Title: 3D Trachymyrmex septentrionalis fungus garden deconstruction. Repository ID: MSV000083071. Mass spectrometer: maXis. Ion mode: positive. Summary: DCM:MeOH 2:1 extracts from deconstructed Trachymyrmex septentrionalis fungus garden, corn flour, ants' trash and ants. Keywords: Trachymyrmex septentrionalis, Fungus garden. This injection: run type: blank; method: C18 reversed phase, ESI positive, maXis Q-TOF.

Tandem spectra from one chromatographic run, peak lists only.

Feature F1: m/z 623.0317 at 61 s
[
289.9434|5
290.9271|4
331.9550|10
351.9602|6
353.9561|4
393.9699|18
413.9768|11
415.9713|9
455.9855|17
457.9849|6
475.9928|17
477.9874|37
540.0056|87
541.0087|10
558.0157|28
623.0309|100
]

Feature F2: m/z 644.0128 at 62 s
[
186.9600|6
227.9532|8
247.9250|6
288.9237|5
296.9949|5
310.8765|5
310.9880|10
335.1545|5
429.4143|5
455.9468|6
499.0132|7
500.5387|5
518.0023|8
555.0527|6
582.0317|7
588.0933|5
602.0225|59
603.0197|7
622.0050|7
644.0040|100
]

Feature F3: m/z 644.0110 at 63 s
[
186.9695|11
191.9526|4
202.0498|5
205.0135|5
246.9834|5
269.9321|5
305.9733|6
384.7357|5
393.9729|13
517.9947|9
538.0045|6
540.0459|5
561.9873|5
562.0204|5
582.0200|11
584.0093|5
601.8920|5
602.0222|58
603.0291|8
618.9698|5
637.9565|7
644.0123|100
]

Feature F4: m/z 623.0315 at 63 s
[
289.9460|6
329.9556|4
331.9536|11
351.9587|8
353.9556|4
393.9696|20
413.9764|12
415.9723|13
455.9875|18
457.9836|5
475.9936|23
477.9883|34
478.9816|4
540.0058|96
541.0088|11
558.0158|32
559.0203|5
623.0321|100
]

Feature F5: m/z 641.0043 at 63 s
[
96.9277|5
254.9237|5
331.2155|5
337.2000|5
455.9930|6
517.9880|4
519.9951|4
602.0283|100
603.0051|10
603.0472|9
622.0164|6
641.0061|19
]

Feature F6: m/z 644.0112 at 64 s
[
182.9667|6
287.9536|6
336.9485|6
348.9257|6
371.9815|8
415.9720|6
455.9893|6
490.9146|6
518.0246|9
519.0048|6
521.9824|5
538.0115|6
540.0200|9
542.0141|6
582.0204|12
602.0244|77
603.0289|15
604.0233|5
617.9692|8
619.9582|7
637.9639|6
644.0114|100
]

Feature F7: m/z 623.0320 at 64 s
[
269.9373|4
287.9484|4
289.9431|6
290.9272|5
291.9385|4
331.9528|12
351.9587|7
353.9559|5
391.9745|4
393.9702|20
395.9654|4
413.9760|14
415.9719|12
455.9871|19
457.9822|6
475.9934|21
477.9890|36
478.9883|4
540.0052|100
541.0079|12
558.0151|32
623.0310|96
]

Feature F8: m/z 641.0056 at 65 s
[
417.0759|4
455.9760|4
459.0102|3
499.0095|4
518.0092|5
538.0053|7
540.0131|5
582.0198|14
602.0266|100
603.0212|11
641.0027|20
]

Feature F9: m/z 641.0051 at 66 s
[
123.9973|5
188.0053|4
211.0748|5
266.8853|4
340.1926|4
360.0126|4
455.9701|3
476.9705|4
521.9832|4
539.9960|7
541.0108|4
562.0311|4
582.0115|8
601.9407|6
602.0209|100
603.0300|16
604.0477|7
607.2806|4
619.8854|4
619.9484|4
622.0402|6
641.0129|15
]

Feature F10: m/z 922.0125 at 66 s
[
258.1143|4
287.7931|5
297.1371|5
302.1726|5
622.0176|6
623.0283|5
644.0201|15
692.6540|4
922.0115|100
]

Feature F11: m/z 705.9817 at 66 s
[
112.9988|5
293.0923|6
310.0199|5
337.2056|6
359.0139|7
520.0062|5
569.6622|6
582.0086|10
582.0307|10
594.1312|5
602.0298|58
603.0157|8
603.0444|7
622.0293|13
644.0109|100
645.0203|15
646.0315|6
657.9930|9
685.9593|6
685.9848|8
705.9797|79
]

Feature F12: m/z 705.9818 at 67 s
[
118.0048|6
120.9818|7
227.9581|7
265.9454|6
332.9336|10
382.2113|7
521.0051|7
540.0286|10
582.0140|23
587.2618|6
602.0214|72
603.0270|16
604.0554|6
622.0388|17
631.9400|6
644.0107|100
644.9337|10
645.0173|15
646.0184|9
677.9932|8
685.9710|12
705.9744|47
]

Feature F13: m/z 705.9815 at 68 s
[
254.9330|4
351.8391|5
361.9705|5
518.0076|8
535.9776|4
582.0143|10
583.0604|4
602.0258|72
603.0259|12
604.0425|4
622.0176|13
639.9755|4
644.0061|100
645.0098|25
677.9886|6
685.9680|17
705.9849|51
]

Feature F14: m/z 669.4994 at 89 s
[
266.8853|4
281.9562|4
290.9769|4
331.2225|4
351.9658|4
393.9747|9
414.9673|6
415.9774|7
475.9980|5
478.9253|4
510.7895|4
540.0065|13
540.0533|4
559.0172|4
562.0143|4
582.0228|4
602.0406|12
622.0322|100
623.0441|20
624.0341|5
637.9852|5
659.9750|4
]

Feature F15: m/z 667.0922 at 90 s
[
229.0275|4
269.9383|3
457.9789|6
477.9917|3
539.9987|14
558.0312|3
559.0199|4
602.0056|4
621.9467|9
622.0291|100
623.0314|20
]

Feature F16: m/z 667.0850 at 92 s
[
243.0532|4
259.0959|3
270.9953|4
395.9611|5
457.9749|3
477.9861|3
519.9498|3
519.9938|4
540.0012|6
541.0157|4
581.1420|3
582.9838|3
602.0376|10
621.9594|13
622.0283|100
623.0350|19
]

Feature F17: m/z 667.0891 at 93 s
[
373.9269|3
414.9524|4
475.8130|4
475.9793|6
477.9973|6
540.0056|17
540.9917|4
541.3539|3
558.0107|4
583.0113|3
602.0206|9
621.9393|5
622.0312|100
623.0309|23
]

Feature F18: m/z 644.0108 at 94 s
[
204.9829|6
280.0023|5
289.9808|5
331.0058|7
371.9691|5
393.9790|7
436.9279|5
437.9773|7
518.0181|10
538.0120|8
542.0034|4
562.0085|8
582.0106|10
582.0455|7
583.0236|5
599.4116|5
599.9943|5
602.0258|99
603.0319|26
637.9691|8
639.9703|6
644.0118|100
]

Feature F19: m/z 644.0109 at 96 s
[
167.9998|4
248.9315|5
268.9884|4
308.0527|4
309.2076|5
331.2086|4
393.9741|4
395.9580|7
437.9746|4
453.9790|5
517.9991|11
519.9935|4
541.0053|5
582.0154|14
584.8475|4
602.0253|100
603.0327|12
617.9594|4
619.9698|5
637.9747|7
639.9650|11
644.0141|93
]

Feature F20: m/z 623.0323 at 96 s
[
269.9375|5
289.9438|6
331.9522|11
333.9485|4
351.9604|8
353.9555|4
393.9694|23
395.9667|4
413.9768|14
415.9720|15
455.9865|19
457.9816|6
475.9937|24
477.9886|36
478.9855|5
540.0055|96
541.0077|14
558.0160|35
623.0320|100
]

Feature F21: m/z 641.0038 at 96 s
[
204.9775|3
393.9535|6
415.9630|3
455.9981|5
518.0073|6
539.9663|3
540.0096|5
582.0217|7
602.0225|100
603.0251|19
641.0101|8
]

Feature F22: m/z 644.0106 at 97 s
[
140.9556|3
205.9582|3
245.9315|4
248.9472|4
259.0436|4
266.9218|4
280.9820|4
437.9712|4
455.9920|7
501.9918|4
518.0025|7
540.0079|14
541.9979|6
582.0225|9
602.0212|100
603.0167|14
604.0214|6
619.9628|5
630.9863|4
637.9578|7
639.9601|7
644.0135|65
]

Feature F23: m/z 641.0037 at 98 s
[
414.8029|3
415.9528|3
497.9896|3
518.0038|3
542.0001|3
582.0063|3
602.0205|100
603.0203|11
637.9731|4
]

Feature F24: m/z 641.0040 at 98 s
[
295.1848|3
336.9680|4
353.9700|3
455.9906|4
517.9887|4
540.0207|7
582.0203|14
583.0375|3
601.9549|3
602.0236|100
603.0293|24
617.9824|4
622.0120|4
632.0339|3
637.9836|8
641.0066|19
]

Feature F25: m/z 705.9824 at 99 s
[
186.0075|5
196.0160|4
270.9791|5
398.0644|4
408.8359|4
518.0069|5
562.0295|7
578.9246|4
582.0213|11
601.9532|8
602.0211|39
603.0220|10
622.0307|11
637.9534|8
644.0126|100
644.9634|8
645.0173|15
645.3365|4
685.9295|4
685.9825|10
705.9847|49
]

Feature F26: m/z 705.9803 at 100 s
[
265.9503|5
324.9794|6
393.9643|6
409.0667|5
415.9677|5
488.8619|5
497.9842|7
562.0176|5
582.0095|14
591.9487|7
594.0064|5
602.0266|59
603.0113|8
622.0280|27
644.0089|100
645.0084|17
646.0087|5
665.9678|8
685.9221|5
685.9725|17
686.9910|8
705.9796|62
]

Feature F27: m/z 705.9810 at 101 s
[
102.9695|3
248.9710|3
418.7500|4
456.0102|4
496.9792|4
518.0060|6
538.0391|3
582.0106|12
602.0206|39
603.0254|4
607.1589|4
622.0238|4
637.9813|3
644.0119|100
645.0182|21
645.9684|3
657.9866|4
665.9543|3
679.9608|3
685.9713|8
686.3051|4
705.9855|52
]

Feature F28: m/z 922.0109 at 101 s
[
173.9843|3
301.2076|3
303.1494|3
304.2346|5
321.1189|4
337.2210|3
352.9621|3
460.3384|5
602.0244|4
602.1872|3
622.0428|4
644.0140|5
645.0161|4
706.9972|3
757.9368|4
789.9847|4
821.9634|4
922.0078|100
]

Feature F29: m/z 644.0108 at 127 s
[
122.0006|5
395.9484|6
415.9812|4
435.9807|5
455.9814|9
477.9751|5
499.9911|5
517.9968|22
521.9954|5
540.0043|13
542.0070|9
561.9893|6
582.0110|24
582.9711|5
583.0224|8
602.0273|85
603.0229|23
604.0252|6
617.9726|11
637.9802|5
639.9813|12
644.0098|100
]

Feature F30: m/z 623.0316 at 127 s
[
289.9439|7
291.9381|4
309.9503|4
329.9570|4
331.9536|12
333.9512|4
351.9595|9
353.9552|5
373.9618|4
393.9701|22
413.9771|13
415.9719|15
455.9872|20
457.9826|6
475.9924|23
477.9888|38
478.9869|4
540.0057|100
541.0088|13
558.0161|33
559.0229|4
623.0321|98
]
